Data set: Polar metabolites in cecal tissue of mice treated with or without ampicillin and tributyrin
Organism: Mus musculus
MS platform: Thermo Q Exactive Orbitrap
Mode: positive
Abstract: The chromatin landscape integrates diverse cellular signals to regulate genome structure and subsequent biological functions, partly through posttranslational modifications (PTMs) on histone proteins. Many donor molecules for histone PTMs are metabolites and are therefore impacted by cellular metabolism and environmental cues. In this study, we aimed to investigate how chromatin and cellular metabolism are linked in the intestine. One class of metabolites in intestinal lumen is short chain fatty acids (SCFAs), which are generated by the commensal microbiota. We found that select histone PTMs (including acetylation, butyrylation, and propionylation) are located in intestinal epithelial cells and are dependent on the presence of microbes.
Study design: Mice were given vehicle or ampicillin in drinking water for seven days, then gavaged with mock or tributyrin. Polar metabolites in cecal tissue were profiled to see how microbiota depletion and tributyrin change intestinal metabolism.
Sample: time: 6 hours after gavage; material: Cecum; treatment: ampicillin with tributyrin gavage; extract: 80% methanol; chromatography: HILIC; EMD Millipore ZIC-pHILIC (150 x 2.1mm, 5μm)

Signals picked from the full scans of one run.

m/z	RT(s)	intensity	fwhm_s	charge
385.274	114	3.6e6	13	1
838.558	114	3.3e6	13	1
836.543	114	3.2e6	13	1
849.506	114	3.1e6	13	1
867.516	114	3.0e6	13	1
718.538	114	1.7e6	18	1
821.531	114	1.5e6	15	1
819.516	114	1.4e6	15	1
720.553	114	1.2e6	16	1
801.506	114	1.2e6	13	1
860.543	114	8.5e5	13	1
475.297	114	8.0e5	9	1
831.495	114	7.9e5	15	1
337.274	115	1.2e6	15	1
339.289	115	1.2e6	15	1
803.521	116	1.0e6	15	1
790.559	118	1.2e6	13	1
788.543	118	7.8e5	15	1
793.581	118	7.5e5	13	-
766.560	119	7.8e6	13	1
749.531	119	3.1e6	34	-
764.544	119	1.3e6	11	1
627.535	119	1.2e6	18	-
577.519	121	2.0e7	13	1
575.503	121	4.5e6	14	1
603.534	121	3.9e6	14	1
605.550	121	1.7e6	14	1
758.221	121	1.0e6	11	1
684.202	121	9.1e5	11	1
610.184	121	7.9e5	11	1
832.240	121	7.9e5	9	1
391.284	123	1.6e6	11	1
654.331	123	6.6e7	12	1
637.305	123	3.8e7	12	1
621.310	123	2.2e7	11	1
638.336	123	2.0e7	11	1
531.274	123	1.4e7	11	1
663.453	123	9.1e6	11	1
548.300	123	6.9e6	11	1
670.467	123	4.3e6	11	1
680.480	123	4.0e6	11	1
670.308	123	3.6e6	11	1
812.654	123	3.2e6	11	1
698.498	123	2.5e6	11	1
653.282	123	2.4e6	11	-
601.519	123	2.1e6	16	1
680.582	123	2.1e6	11	1
617.514	123	2.0e6	11	1
668.546	123	1.9e6	11	1
742.635	123	1.7e6	11	1
628.553	123	1.7e6	11	1
615.498	123	1.7e6	11	1
599.503	123	1.5e6	16	1
795.628	123	1.4e6	9	-
642.531	123	1.3e6	11	1
633.507	123	1.3e6	11	-
652.552	123	1.2e6	11	1
653.441	123	1.2e6	11	-
660.555	123	1.2e6	11	1
706.598	123	1.2e6	11	1
704.582	123	1.0e6	11	1
631.493	123	1.0e6	11	1
654.567	123	9.0e5	11	-
634.512	123	8.7e5	7	1
650.537	123	8.3e5	11	-
656.582	123	7.8e5	11	1
607.492	123	7.8e5	11	1
589.482	123	7.4e5	11	1
708.613	123	7.1e5	9	1
686.573	125	6.8e6	25	1
662.571	125	5.6e6	11	1
714.605	125	4.5e6	11	1
636.556	125	4.4e6	9	1
634.540	125	4.0e6	11	1
538.519	125	3.4e6	7	1
520.509	125	3.3e6	7	1
610.540	125	3.2e6	9	1
675.675	125	2.4e6	7	-
638.572	125	2.2e6	9	1
674.462	125	1.8e6	12	1
458.420	125	1.7e6	12	1
591.498	125	1.1e6	11	1
536.504	125	1.1e6	7	1
666.530	125	1.1e6	11	1
548.503	125	1.0e6	9	1
713.609	125	9.9e5	12	-
608.524	125	8.9e5	11	1
612.557	125	8.7e5	9	1
518.493	125	8.7e5	9	-
551.503	125	8.7e5	9	1
556.530	125	7.9e5	7	-
586.541	125	7.3e5	7	1
645.544	125	7.3e5	11	-
651.537	125	7.2e5	21	-
393.286	126	1.7e7	16	1
338.342	126	1.1e7	9	1
226.180	126	3.1e6	11	1
376.259	126	3.0e6	16	1
119.085	126	1.8e6	5	-
244.191	126	1.7e6	11	1
376.342	126	8.2e5	11	1
359.316	126	7.2e5	11	1
593.276	127	3.1e6	9	1
450.379	127	2.5e6	9	1
590.426	127	1.4e6	12	1
546.400	127	1.2e6	12	1
685.577	127	1.2e6	34	-
634.453	127	1.1e6	12	1
502.374	127	1.1e6	14	1
678.478	127	1.1e6	12	1
658.542	127	1.0e6	16	1
738.618	127	9.6e5	11	-
458.347	127	9.2e5	12	-
790.573	128	3.0e6	14	1
864.645	128	1.2e6	18	1
862.631	128	1.1e6	16	-
797.587	128	1.0e6	27	-
780.587	128	1.0e6	12	1
854.569	128	7.6e5	16	1
770.502	128	7.5e5	12	-
415.211	130	2.4e7	12	1
390.321	130	2.9e6	14	1
119.085	130	2.4e6	9	1
355.284	130	2.1e6	14	1
373.295	130	1.8e6	14	1
281.138	130	1.4e6	12	1
422.348	130	1.3e6	14	1
331.284	130	1.1e6	14	1
135.080	130	9.3e5	11	1
834.599	130	1.6e7	19	1
836.614	130	9.3e6	21	1
794.604	130	7.2e6	19	-
792.589	130	4.6e6	18	1
767.577	130	3.6e6	21	-
774.542	130	2.7e6	16	1
833.587	130	2.6e6	21	-
776.557	130	2.5e6	21	-
818.605	130	2.1e6	16	1
820.619	130	1.4e6	18	1
797.624	130	1.2e6	21	-
860.615	130	1.1e6	14	1
453.167	130	8.6e5	7	-
822.633	130	8.2e5	18	1
858.598	130	8.0e5	16	1
432.238	131	1.4e7	12	1
348.311	131	7.8e5	12	1
831.572	132	1.3e6	19	-
790.537	132	1.2e6	18	-
798.598	132	9.9e5	28	1
822.599	132	8.9e5	19	-
750.542	134	6.9e6	25	1
748.527	134	6.1e6	21	-
838.630	134	5.0e6	21	1
795.607	134	3.3e6	18	1
764.558	134	2.1e6	19	1
778.573	134	1.4e6	21	1
777.561	134	1.3e6	19	-
794.566	134	1.2e6	28	1
805.556	134	9.8e5	23	-
856.583	134	7.4e5	11	-
810.599	135	6.1e7	23	1
808.584	135	3.3e7	23	1
806.568	135	2.6e7	23	1
768.589	135	7.3e6	23	1
752.558	135	4.8e6	30	1
770.604	135	4.7e6	29	1
766.536	135	3.5e6	21	1
722.511	135	2.6e6	27	1
830.568	135	2.5e6	19	-
792.552	135	2.3e6	21	1
726.541	135	2.3e6	29	-
773.623	135	1.4e6	30	1
800.614	135	8.1e5	29	-
786.599	137	1.1e8	29	1
782.568	137	9.7e7	25	1
784.583	137	8.4e7	25	1
780.553	137	1.7e7	27	1
744.589	137	1.1e7	30	-
724.527	137	6.6e6	27	1
742.574	137	5.3e6	29	1
768.552	137	5.0e6	29	-
832.584	137	5.0e6	21	-
796.583	137	1.9e6	28	-
730.571	137	7.9e5	19	-
748.612	137	7.9e5	32	-
758.568	139	2.5e8	27	1
761.587	139	8.1e7	29	1
746.604	139	6.7e6	30	-
772.584	139	5.6e6	30	1
718.574	139	2.9e6	25	-
772.619	139	2.7e6	32	-
770.567	139	2.7e6	28	1
764.521	139	2.1e6	23	-
804.554	139	2.0e6	21	-
755.541	139	1.6e6	27	-
778.537	139	1.4e6	23	1
840.643	139	1.4e6	21	1
775.602	139	1.3e6	25	-
754.572	139	1.2e6	32	-
741.525	139	9.4e5	27	-
